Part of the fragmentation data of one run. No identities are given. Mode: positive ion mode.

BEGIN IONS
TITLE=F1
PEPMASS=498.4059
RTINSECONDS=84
86.0969 3
124.9987 4
133.0850 3
184.0726 100
185.0756 47
186.0770 36
327.2010 8
480.3347 11
481.3714 6
END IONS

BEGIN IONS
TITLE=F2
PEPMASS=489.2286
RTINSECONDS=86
59.0636 49
95.0877 4
105.0739 3
119.0468 1
327.2580 43
328.2560 54
416.2202 22
489.2256 100
END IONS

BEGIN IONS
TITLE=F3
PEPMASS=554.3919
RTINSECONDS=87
184.0726 53
478.3306 4
496.3395 100
554.3936 11
END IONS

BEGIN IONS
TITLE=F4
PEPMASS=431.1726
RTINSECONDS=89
104.9906 1
147.0182 1
147.1135 5
159.0817 1
215.1389 2
223.0517 6
243.0212 5
267.1568 1
271.2086 4
273.1743 5
279.1219 3
311.2065 6
319.0486 3
335.1915 3
371.2726 2
375.1104 13
401.2263 1
431.1717 100
END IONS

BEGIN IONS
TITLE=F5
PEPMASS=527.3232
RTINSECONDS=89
59.0631 84
108.8460 13
184.0729 97
219.1736 23
312.1319 34
319.2045 23
327.2058 34
468.2732 41
468.2879 34
474.3654 21
478.3344 52
492.3037 49
492.3757 28
495.3334 14
497.7887 28
509.4067 29
510.3140 100
525.6234 29
END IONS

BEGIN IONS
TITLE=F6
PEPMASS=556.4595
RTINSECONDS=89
89.0601 6
133.0857 12
177.1107 8
184.0729 15
343.2617 6
371.2267 51
379.2813 6
391.3563 9
415.2805 5
467.3871 6
480.3317 6
485.3961 6
497.3440 19
498.3435 100
503.4088 24
521.4171 85
526.3006 12
539.4261 36
END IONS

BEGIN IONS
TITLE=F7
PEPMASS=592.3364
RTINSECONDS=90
104.1083 4
146.9804 1
146.9876 1
178.1089 1
409.2775 1
489.2414 2
496.3417 1
518.3273 2
533.2599 40
534.2861 1
547.2769 2
557.2152 1
574.4540 1
575.4017 7
590.4446 1
592.3384 100
END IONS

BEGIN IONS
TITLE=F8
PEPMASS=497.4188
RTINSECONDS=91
86.0980 6
104.1081 26
105.1110 9
125.0000 9
166.0625 3
184.0734 100
185.0764 47
258.1106 3
313.2733 3
314.2771 9
420.2588 3
479.3330 61
495.7481 7
END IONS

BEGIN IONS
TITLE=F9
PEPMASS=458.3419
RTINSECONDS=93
71.0877 3
89.0596 3
121.0648 8
133.0866 12
165.0901 8
177.1076 3
209.1162 7
247.2100 3
263.2388 4
271.1574 3
281.2410 3
291.2326 9
314.2051 2
315.1825 45
335.2583 3
377.3385 3
405.3459 3
441.3234 100
END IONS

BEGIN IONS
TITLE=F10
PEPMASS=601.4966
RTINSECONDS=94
89.0602 16
133.0859 28
134.0879 7
177.1119 16
178.1133 7
221.1385 7
265.1622 3
327.1974 3
371.2273 5
415.2541 65
416.2564 100
438.2041 5
460.2451 11
496.3370 7
518.3175 4
519.3249 25
541.3231 4
584.4449 15
END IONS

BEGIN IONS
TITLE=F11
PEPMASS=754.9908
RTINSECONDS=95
104.1077 4
184.0737 6
459.2488 20
478.3300 7
496.3395 83
518.3229 100
754.9896 25
END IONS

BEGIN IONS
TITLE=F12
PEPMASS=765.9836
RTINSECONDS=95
104.1070 2
459.2507 29
518.3207 100
765.9885 20
END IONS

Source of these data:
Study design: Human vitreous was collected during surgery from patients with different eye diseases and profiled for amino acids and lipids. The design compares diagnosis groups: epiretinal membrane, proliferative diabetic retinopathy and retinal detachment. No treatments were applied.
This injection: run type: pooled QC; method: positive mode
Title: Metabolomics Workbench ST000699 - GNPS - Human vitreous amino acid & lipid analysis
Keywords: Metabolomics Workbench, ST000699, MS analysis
